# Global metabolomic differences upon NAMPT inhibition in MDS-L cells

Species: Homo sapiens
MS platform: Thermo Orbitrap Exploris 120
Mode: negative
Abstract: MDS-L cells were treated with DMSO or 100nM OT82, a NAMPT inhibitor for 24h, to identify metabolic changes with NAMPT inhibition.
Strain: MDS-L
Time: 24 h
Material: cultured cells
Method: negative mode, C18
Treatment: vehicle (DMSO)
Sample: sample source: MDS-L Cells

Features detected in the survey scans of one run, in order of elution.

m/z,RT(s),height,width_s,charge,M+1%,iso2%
775.549,138,5.0e4,2,-,-,-
119.035,138,4.1e4,2,-,-,-
368.266,138,3.4e5,54,-,-,-
326.188,138,2.9e5,40,-,-,-
344.175,138,2.0e5,12,-,-,-
526.203,138,1.6e5,20,-,-,-
267.144,138,1.5e5,3,-,-,-
397.226,138,1.4e5,7,-,-,-
563.248,138,1.4e5,7,-,-,-
85.030,138,7.6e4,13,-,-,-
580.361,138,7.3e4,2,-,-,-
549.290,138,6.8e4,24,-,-,-
201.113,138,6.4e4,4,-,-,-
392.292,138,4.8e4,5,-,-,-
271.082,138,4.7e4,5,-,-,-
221.155,138,3.6e5,1,1,14,-
864.568,138,9.0e4,3,-,-,-
599.508,138,7.3e4,5,-,-,-
673.481,138,4.3e4,2,-,-,-
702.596,138,4.2e4,3,-,-,-
125.900,139,3.7e5,28,-,-,-
165.019,139,2.3e5,5,-,-,-
313.165,139,1.3e5,9,-,-,-
596.334,139,1.3e5,1,-,-,-
653.358,139,8.1e4,7,-,-,-
618.484,139,4.3e4,4,-,-,-
395.239,139,3.9e4,3,-,-,-
248.080,139,3.3e5,22,-,-,-
527.450,139,1.7e5,1,1,38,-
869.533,139,1.1e5,2,-,-,-
470.286,139,8.2e4,5,-,-,-
911.565,139,7.6e4,7,-,-,-
862.553,139,7.1e4,2,-,-,-
185.045,139,6.8e4,2,-,-,-
320.190,139,6.4e4,5,-,-,-
118.970,139,5.6e4,6,-,-,-
169.087,139,5.5e4,3,-,-,-
317.124,139,5.1e4,9,-,-,-
844.607,139,4.7e4,2,-,-,-
613.033,139,2.5e5,1,-,-,-
420.153,139,1.1e5,4,-,-,-
107.015,139,9.7e4,2,-,-,-
588.988,139,8.4e4,2,-,-,-
138.860,139,7.7e4,9,-,-,-
612.331,139,7.7e4,5,-,-,-
299.149,139,7.5e4,3,-,-,-
186.158,139,7.1e4,6,-,-,-
599.017,139,6.3e4,2,-,-,-
115.004,139,5.0e4,2,-,-,-
207.106,139,4.6e4,2,-,-,-
301.129,140,6.0e4,5,-,-,-
435.261,140,5.2e4,2,-,-,-
564.250,140,4.4e4,5,-,-,-
341.270,140,1.2e5,2,-,-,-
367.270,140,9.1e4,6,-,-,-
441.253,140,7.5e4,15,-,-,-
212.835,140,5.4e4,2,-,-,-
589.469,140,5.3e4,4,-,-,-
371.280,140,4.9e4,1,-,-,-
363.185,140,4.7e4,5,-,-,-
84.951,140,2.0e5,18,-,-,-
561.438,140,8.5e4,9,-,-,-
341.196,140,7.5e4,12,-,-,-
330.292,140,5.3e4,4,-,-,-
117.019,140,5.1e4,5,-,-,-
136.893,140,4.0e4,2,-,-,-
629.998,140,2.6e5,1,-,-,-
116.972,140,1.3e5,10,-,-,-
640.027,140,9.6e4,1,-,-,-
466.310,140,6.6e4,5,-,-,-
86.025,140,6.1e4,3,-,-,-
218.852,140,4.2e4,3,-,-,-
515.450,141,3.0e5,2,1,32,-
657.017,141,1.4e5,1,-,-,-
491.359,141,1.3e5,3,-,-,-
631.995,141,1.1e5,1,-,-,-
459.351,141,7.8e4,3,-,-,-
227.015,141,6.5e4,7,-,-,-
248.582,141,9.4e4,1,-,-,-
160.868,141,7.4e4,11,-,-,-
158.976,141,4.1e4,3,-,-,-
495.318,141,4.0e4,2,-,-,-
137.024,141,3.7e4,3,-,-,-
299.259,141,5.9e4,4,-,-,-
248.973,141,4.9e4,8,-,-,-
73.030,141,4.7e4,4,-,-,-
365.272,141,4.4e4,2,-,-,-
329.124,141,4.2e4,2,-,-,-
113.061,141,4.0e4,5,-,-,-
513.355,141,3.5e4,2,-,-,-
194.049,141,1.1e5,8,-,-,-
285.244,141,8.6e4,5,-,-,-
245.067,141,7.4e4,5,-,-,-
511.369,141,7.2e4,1,-,-,-
243.160,141,5.7e4,3,-,-,-
217.108,141,5.6e4,3,-,-,-
517.393,141,5.5e4,4,-,-,-
701.540,141,3.3e4,4,-,-,-
408.269,142,1.5e5,12,-,-,-
604.959,142,1.4e5,1,-,-,-
